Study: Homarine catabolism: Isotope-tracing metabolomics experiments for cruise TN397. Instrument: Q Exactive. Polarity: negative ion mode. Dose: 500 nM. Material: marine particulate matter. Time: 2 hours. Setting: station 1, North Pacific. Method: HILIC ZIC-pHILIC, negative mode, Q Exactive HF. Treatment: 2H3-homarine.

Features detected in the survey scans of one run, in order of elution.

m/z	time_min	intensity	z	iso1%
157.0512	19.20	3.6e5	-	-
133.9842	19.20	1.7e5	-	-
137.0460	19.20	1.0e5	-	-
117.0199	19.20	9.0e4	-	-
134.8937	19.20	7.7e4	-	-
147.0556	19.20	5.1e4	-	-
99.0553	19.20	4.9e4	-	-
112.0029	19.20	4.3e4	-	-
109.0033	19.20	4.2e4	-	-
149.0826	19.20	4.0e4	-	-
203.0934	19.21	6.9e4	-	-
153.0298	19.21	5.3e4	-	-
150.9587	19.21	4.2e4	-	-
85.0032	19.23	6.9e4	-	-
141.0297	19.23	5.0e4	-	-
112.0506	19.23	4.2e4	-	-
140.0457	19.25	1.4e5	-	-
68.0243	19.25	4.6e4	-	-
111.0553	19.26	4.1e5	-	-
85.0396	19.26	8.1e4	-	-
232.0840	19.26	4.4e4	-	-
61.0270	19.29	9.3e4	-	-
123.0666	19.31	4.2e4	-	-
228.0698	19.31	3.9e4	-	-
122.0238	19.31	3.8e4	-	-
61.0029	19.32	9.1e4	-	-
199.0620	19.32	6.8e4	-	-
89.9798	19.32	4.9e4	-	-
99.0077	19.32	4.0e4	-	-
115.0058	19.32	3.8e4	-	-
93.0192	19.32	3.7e4	-	-
116.0244	19.34	2.0e5	-	-
119.0241	19.34	1.9e5	-	-
174.0780	19.34	7.0e4	-	-
85.0032	19.34	5.8e4	-	-
164.0570	19.34	4.5e4	-	-
88.0393	19.34	3.7e4	-	-
138.0664	19.35	2.5e5	-	-
114.0186	19.35	2.0e5	-	-
133.0591	19.35	1.2e5	-	-
165.0775	19.35	1.2e5	-	-
119.0605	19.35	1.1e5	-	-
117.0197	19.35	9.6e4	-	-
141.0661	19.35	6.6e4	-	-
123.0302	19.35	6.1e4	-	-
94.9632	19.35	5.8e4	-	-
164.0652	19.35	5.4e4	-	-
137.0540	19.35	5.3e4	-	-
69.0163	19.35	5.2e4	-	-
203.0571	19.35	4.9e4	-	-
208.9495	19.35	4.8e4	-	-
99.0553	19.35	4.8e4	-	-
156.0406	19.35	4.7e4	-	-
96.0318	19.35	4.5e4	-	-
82.9599	19.35	4.4e4	-	-
137.0711	19.35	4.3e4	-	-
61.0173	19.37	3.9e5	-	-
243.1001	19.37	4.1e4	-	-
135.9817	19.37	3.9e4	-	-
155.0357	19.40	6.4e4	-	-
155.0455	19.40	5.4e4	-	-
68.0243	19.40	5.3e4	-	-
211.0734	19.40	4.7e4	-	-
153.0662	19.40	4.6e4	-	-
200.0573	19.40	4.6e4	-	-
239.1055	19.40	4.5e4	-	-
117.0911	19.40	4.3e4	-	-
108.0323	19.40	4.1e4	-	-
220.0836	19.40	3.7e4	-	-
173.0826	19.41	1.4e5	-	-
66.0167	19.43	5.4e4	-	-
162.0303	19.43	5.3e4	-	-
108.0445	19.43	5.2e4	-	-
165.0409	19.43	4.8e4	-	-
92.0131	19.43	4.6e4	-	-
172.0510	19.43	4.3e4	-	-
102.0186	19.43	4.0e4	-	-
227.0574	19.43	3.8e4	-	-
126.0663	19.43	3.8e4	-	-
112.0030	19.45	4.4e4	-	-
78.9178	19.46	9.9e4	-	-
136.9392	19.46	9.5e4	-	-
61.0037	19.46	7.1e4	-	-
134.8937	19.46	6.3e4	-	-
113.0346	19.49	2.2e5	-	-
80.0243	19.49	5.4e4	-	-
82.0481	19.51	4.1e4	-	-
93.0197	19.51	3.8e4	-	-
83.0321	19.55	5.0e4	-	-
168.0408	19.55	4.8e4	-	-
135.0384	19.55	4.4e4	-	-
205.1595	19.55	4.3e4	-	-
205.0729	19.57	7.2e4	-	-
157.0114	19.58	5.1e4	-	-
122.0714	19.58	4.9e4	-	-
199.0620	19.58	4.8e4	-	-
155.0454	19.58	4.6e4	-	-
214.0807	19.60	7.6e4	-	-
117.0182	19.62	1.0e5	-	-
61.0359	19.62	8.9e4	-	-
149.9619	19.62	4.6e4	-	-
172.0511	19.62	4.1e4	-	-
132.0387	19.63	4.2e4	-	-
226.8991	19.63	3.7e4	-	-
137.0541	19.65	6.2e4	-	-
228.0698	19.65	5.2e4	-	-
89.9798	19.65	5.0e4	-	-
178.9148	19.66	4.5e4	-	-
150.9587	19.68	5.5e4	-	-
185.0463	19.69	4.5e4	-	-
210.0784	19.71	6.8e4	-	-
91.0389	19.71	6.0e4	-	-
111.0190	19.72	2.6e5	-	-
119.0240	19.72	2.4e5	-	-
116.0244	19.72	2.3e5	-	-
137.0347	19.72	2.3e5	-	-
138.0664	19.72	2.1e5	-	-
134.0715	19.72	1.4e5	-	-
160.0621	19.72	1.2e5	-	-
161.0826	19.72	1.0e5	-	-
96.0444	19.72	7.9e4	-	-
177.0412	19.72	7.5e4	-	-
176.0573	19.72	7.3e4	-	-
147.0556	19.72	5.5e4	-	-
153.0298	19.72	5.0e4	-	-
169.0513	19.72	4.9e4	-	-
243.1001	19.72	4.7e4	-	-
190.0617	19.72	4.6e4	-	-
84.0444	19.75	5.3e4	-	-
239.1057	19.75	4.9e4	-	-
110.0369	19.75	4.2e4	-	-
229.0843	19.75	4.0e4	-	-
93.0277	19.77	5.7e4	-	-
113.0234	19.77	4.0e4	-	-
84.0080	19.79	1.9e5	-	-
172.0509	19.79	5.4e4	-	-
225.0892	19.80	5.4e4	-	-
230.1047	19.80	4.4e4	-	-
173.1038	19.82	5.6e4	-	-
137.0711	19.82	3.7e4	-	-
61.0076	19.83	4.7e4	-	-
190.0618	19.85	5.4e4	-	-
162.0302	19.85	4.3e4	-	-
196.0625	19.86	7.7e4	-	-
80.0243	19.86	5.5e4	-	-
203.0572	19.86	5.4e4	-	-
207.9529	19.86	5.4e4	-	-
108.0273	19.86	5.0e4	-	-
88.0393	19.86	4.9e4	-	-
283.6374	19.86	3.7e4	-	-
210.0592	19.88	1.4e5	-	-
68.0243	19.88	7.9e4	-	-
112.9982	19.89	1.4e5	-	-
61.0269	19.89	7.8e4	-	-
157.0114	19.89	6.2e4	-	-
167.0569	19.89	4.9e4	-	-
112.0506	19.89	4.1e4	-	-
158.0717	19.91	6.3e4	-	-
123.0384	19.91	4.3e4	-	-
127.0140	19.92	6.8e4	-	-
135.0384	19.92	5.8e4	-	-
113.0234	19.92	3.9e4	-	-
227.0577	19.92	3.9e4	-	-
112.0142	19.94	6.6e4	-	-
208.9495	19.94	4.8e4	-	-
115.0058	19.94	4.3e4	-	-
214.0805	19.96	9.6e4	-	-
61.0269	19.96	8.8e4	-	-
148.0621	19.99	6.6e4	-	-
61.0369	19.99	6.3e4	-	-
230.1047	19.99	4.7e4	-	-
118.0037	19.99	4.6e4	-	-
185.0464	19.99	3.9e4	-	-
109.0033	19.99	3.9e4	-	-
131.0434	19.99	3.7e4	-	-
155.0455	20.00	5.6e4	-	-
178.0728	20.00	4.5e4	-	-
132.0387	20.00	3.8e4	-	-
94.0287	20.03	1.7e5	-	-
180.0774	20.03	6.7e4	-	-
117.0448	20.03	6.5e4	-	-
211.0735	20.03	4.5e4	-	-
93.0277	20.03	4.3e4	-	-
168.0772	20.03	4.1e4	-	-
142.0402	20.05	8.5e4	-	-
102.0550	20.05	5.9e4	-	-
199.0620	20.05	5.3e4	-	-
149.9619	20.05	5.1e4	-	-
103.0291	20.05	4.0e4	-	-
172.9763	20.06	8.9e4	-	-
115.0139	20.06	6.1e4	-	-
80.0243	20.08	5.8e4	-	-
228.0698	20.09	5.8e4	-	-
61.0042	20.11	7.6e4	-	-
150.9587	20.12	5.1e4	-	-
61.0360	20.14	1.0e5	-	-
112.0507	20.14	4.6e4	-	-
99.0553	20.14	4.0e4	-	-
115.0059	20.14	3.9e4	-	-
137.9397	20.17	1.5e5	-	-
108.0445	20.17	5.5e4	-	-
213.0740	20.20	9.6e4	-	-
95.0604	20.20	7.7e4	-	-
148.0621	20.20	5.2e4	-	-
199.0621	20.20	4.8e4	-	-
143.0355	20.22	6.5e4	-	-
117.0911	20.22	4.7e4	-	-
135.0384	20.22	4.4e4	-	-
238.8919	20.22	4.3e4	-	-
176.0824	20.22	3.9e4	-	-
156.0406	20.22	3.8e4	-	-
61.0270	20.25	8.7e4	-	-
92.0131	20.26	4.2e4	-	-
205.0729	20.28	6.6e4	-	-
176.0573	20.28	4.8e4	-	-
156.9423	20.29	4.2e4	-	-
96.0274	20.29	3.9e4	-	-
93.0193	20.31	5.1e4	-	-
117.9278	20.31	4.1e4	-	-
143.0706	20.31	4.0e4	-	-
168.0408	20.33	4.3e4	-	-
239.1056	20.33	4.2e4	-	-
122.0238	20.33	4.0e4	-	-
61.1150	20.34	2.1e5	-	-
61.0081	20.34	7.2e4	-	-
82.9598	20.34	5.5e4	-	-
217.0727	20.34	4.9e4	-	-
147.0556	20.34	4.5e4	-	-
119.0480	20.34	3.7e4	-	-
220.0837	20.36	4.7e4	-	-
211.0735	20.36	4.1e4	-	-
176.0825	20.37	5.6e4	-	-
102.0550	20.37	5.5e4	-	-
125.0711	20.37	4.5e4	-	-
208.9496	20.39	3.8e4	-	-
89.9798	20.40	5.4e4	-	-
99.0553	20.40	5.3e4	-	-
93.0277	20.40	4.9e4	-	-
230.1047	20.40	4.6e4	-	-
123.0384	20.40	4.6e4	-	-
153.0662	20.40	4.5e4	-	-
162.0303	20.40	4.3e4	-	-
176.0573	20.42	5.4e4	-	-
100.9982	20.42	3.7e4	-	-
243.1001	20.43	4.8e4	-	-
132.0387	20.43	4.5e4	-	-
61.0431	20.48	4.6e4	-	-
164.0652	20.48	4.5e4	-	-
136.0143	20.48	4.2e4	-	-
80.0243	20.48	3.8e4	-	-
138.0188	20.49	9.0e4	-	-
102.0186	20.49	5.6e4	-	-
256.9467	20.51	5.1e4	-	-
215.0938	20.51	3.9e4	-	-
121.0591	20.53	5.6e4	-	-
155.0356	20.53	5.5e4	-	-
94.9632	20.53	5.0e4	-	-
122.0714	20.53	4.2e4	-	-
219.0884	20.54	3.8e4	-	-
147.0555	20.56	5.2e4	-	-
143.0705	20.59	5.4e4	-	-
165.0409	20.59	5.3e4	-	-
205.1595	20.59	4.5e4	-	-
153.0662	20.59	4.2e4	-	-
99.0440	20.59	3.9e4	-	-
61.0087	20.60	9.4e4	-	-
255.1002	20.60	4.0e4	-	-
169.0514	20.62	7.7e4	-	-
153.0298	20.62	6.0e4	-	-
118.0037	20.62	4.8e4	-	-
141.0661	20.62	4.6e4	-	-
150.9587	20.62	4.1e4	-	-
135.9442	20.63	3.4e5	-	-
213.0739	20.63	9.2e4	-	-
61.0038	20.63	9.1e4	-	-
226.8993	20.63	3.8e4	-	-
91.0389	20.66	6.1e4	-	-
283.2645	20.66	4.8e4	-	-
112.9846	20.66	4.4e4	-	-
207.9531	20.66	4.4e4	-	-
61.0272	20.68	8.0e4	-	-
200.0574	20.70	5.7e4	-	-
84.0080	20.71	1.7e5	-	-
123.0302	20.73	6.5e4	-	-
180.0774	20.74	6.0e4	-	-
84.0444	20.74	5.6e4	-	-
157.0114	20.74	5.6e4	-	-
121.0591	20.74	4.3e4	-	-
162.0302	20.76	6.8e4	-	-
144.0195	20.76	5.1e4	-	-
243.1000	20.76	3.9e4	-	-
132.0387	20.76	3.8e4	-	-
61.0017	20.77	1.6e5	-	-
61.0361	20.77	9.9e4	-	-
167.0568	20.77	4.4e4	-	-
144.9746	20.79	5.0e4	-	-
127.0503	20.80	1.2e5	-	-
185.0463	20.80	4.7e4	-	-
182.0565	20.80	4.2e4	-	-
283.2646	20.82	4.4e4	-	-
61.0174	20.85	4.4e5	-	-
199.0621	20.85	4.7e4	-	-
153.0662	20.85	4.5e4	-	-
141.0661	20.85	4.3e4	-	-
108.0323	20.85	4.0e4	-	-
88.0393	20.87	4.0e4	-	-
125.0711	20.88	4.8e4	-	-
115.0058	20.88	3.9e4	-	-
99.0077	20.88	3.7e4	-	-
61.0271	20.90	9.7e4	-	-
241.0844	20.90	3.7e4	-	-
94.9632	20.91	4.8e4	-	-
135.0384	20.93	6.7e4	-	-
200.0574	20.93	6.5e4	-	-
122.0714	20.93	5.2e4	-	-
92.0131	20.93	5.0e4	-	-
80.0243	20.93	4.9e4	-	-
170.0466	20.93	4.6e4	-	-
164.0652	20.93	4.5e4	-	-
117.0911	20.93	4.3e4	-	-
146.0463	20.93	4.2e4	-	-
149.0825	20.93	4.0e4	-	-
226.0735	20.93	3.9e4	-	-
155.0454	20.94	4.9e4	-	-
93.0190	20.94	4.7e4	-	-
114.0551	20.94	4.1e4	-	-
146.0715	20.99	1.5e5	-	-
92.9589	20.99	5.4e4	-	-
172.0510	20.99	4.8e4	-	-
82.9599	20.99	4.7e4	-	-
181.0728	20.99	4.4e4	-	-
82.0481	20.99	4.2e4	-	-
217.0727	20.99	3.7e4	-	-
124.0506	21.00	3.5e5	-	-
117.0199	21.02	9.0e4	-	-
109.9410	21.02	7.7e4	-	-
122.0238	21.02	5.3e4	-	-
149.0347	21.02	5.3e4	-	-
218.1048	21.02	3.7e4	-	-
168.0409	21.05	5.2e4	-	-
147.0556	21.07	5.1e4	-	-
132.0194	21.08	7.5e4	-	-
94.9632	21.08	6.1e4	-	-
182.0566	21.10	4.7e4	-	-
122.0714	21.10	3.8e4	-	-
214.0805	21.13	8.5e4	-	-
192.0775	21.13	4.1e4	-	-
115.0058	21.14	4.5e4	-	-
115.0390	21.17	1.7e5	-	-
125.0711	21.17	5.2e4	-	-
61.0431	21.17	5.0e4	-	-
232.0838	21.17	4.6e4	-	-
155.0454	21.17	4.4e4	-	-
92.0131	21.17	4.3e4	-	-
167.0568	21.17	3.7e4	-	-
61.0031	21.19	1.1e5	-	-
102.0550	21.21	5.0e4	-	-
158.0717	21.22	5.9e4	-	-
208.9496	21.22	4.7e4	-	-
191.0934	21.24	7.2e4	-	-
84.0444	21.24	5.1e4	-	-
168.0409	21.24	5.0e4	-	-
99.0077	21.27	4.7e4	-	-
143.0705	21.27	3.9e4	-	-
116.0244	21.30	2.3e5	-	-
184.0624	21.30	9.9e4	-	-
180.0773	21.30	6.5e4	-	-
176.0574	21.30	5.9e4	-	-
169.0514	21.30	5.8e4	-	-
112.9846	21.30	4.6e4	-	-
283.2645	21.30	4.0e4	-	-
135.0384	21.31	4.3e4	-	-
263.9120	21.31	3.9e4	-	-
61.0175	21.33	2.9e5	-	-
102.0550	21.33	4.8e4	-	-
214.0808	21.34	7.8e4	-	-
89.9798	21.34	5.3e4	-	-
93.0194	21.36	5.1e4	-	-
112.0506	21.36	5.0e4	-	-
103.0291	21.36	4.4e4	-	-
61.1150	21.38	1.9e5	-	-
162.0303	21.38	6.3e4	-	-
117.0032	21.39	4.3e4	-	-
61.0087	21.41	1.2e5	-	-
164.0652	21.41	4.8e4	-	-
115.0503	21.42	7.3e4	-	-
93.0447	21.42	6.2e4	-	-
203.0571	21.42	4.8e4	-	-
190.0617	21.42	4.8e4	-	-
131.0435	21.42	4.0e4	-	-
152.0822	21.42	3.9e4	-	-
155.0356	21.42	3.7e4	-	-
147.0668	21.44	2.9e5	-	-
98.0349	21.44	1.6e5	-	-
216.0890	21.44	1.2e5	-	-
108.0387	21.44	1.1e5	-	-
165.0775	21.44	1.1e5	-	-
156.0559	21.44	9.3e4	-	-
214.0804	21.44	8.2e4	-	-
137.0541	21.44	7.3e4	-	-
